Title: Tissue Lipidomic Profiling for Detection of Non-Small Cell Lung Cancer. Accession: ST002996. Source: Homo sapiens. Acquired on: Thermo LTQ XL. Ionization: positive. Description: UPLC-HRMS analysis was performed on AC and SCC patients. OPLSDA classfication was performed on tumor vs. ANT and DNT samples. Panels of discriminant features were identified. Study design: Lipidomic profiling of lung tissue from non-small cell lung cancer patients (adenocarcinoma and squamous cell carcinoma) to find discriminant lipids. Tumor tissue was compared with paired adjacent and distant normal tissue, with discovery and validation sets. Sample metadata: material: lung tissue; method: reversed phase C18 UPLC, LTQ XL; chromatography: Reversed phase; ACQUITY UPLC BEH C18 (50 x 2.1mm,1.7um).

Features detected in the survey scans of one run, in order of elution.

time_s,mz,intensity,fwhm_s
1022,938.8148,4.6e4,13
1022,941.8301,4.1e4,25
1022,849.8018,2.9e4,10
1022,225.2030,2.5e4,11
1023,916.8312,1.5e5,15
1023,943.8492,9.2e4,11
1023,197.1407,6.1e4,5
1023,875.7437,5.4e4,8
1023,901.8445,4.6e4,11
1023,825.7599,3.8e4,11
1023,1139.9213,2.6e4,7
1023,429.6270,2.5e4,13
1023,869.6983,2.3e4,11
1024,905.7547,2.3e5,12
1024,853.7247,1.2e5,12
1024,895.7136,7.7e4,10
1024,874.8378,6.3e4,9
1024,1080.8918,3.7e4,6
1024,900.8912,3.4e4,7
1024,900.8730,3.0e4,9
1024,852.7905,2.7e4,6
1024,931.8391,2.6e4,10
1025,1367.2324,1.2e5,6
1025,912.7993,1.1e5,16
1025,900.8526,5.3e4,9
1025,1393.2464,4.3e4,6
1025,273.4869,3.6e4,12
1025,875.8393,3.6e4,8
1025,108.5385,3.4e4,4
1025,939.8194,3.3e4,11
1025,199.0783,3.3e4,10
1025,152.0994,2.2e4,5
1025,914.8019,2.0e4,4
1025,982.7866,1.8e4,17
1026,942.8463,9.0e4,16
1026,901.7636,3.9e4,10
1026,848.8221,2.7e4,10
1026,902.8595,1.9e4,7
1026,1421.2674,1.8e4,6
1027,827.7090,4.9e4,13
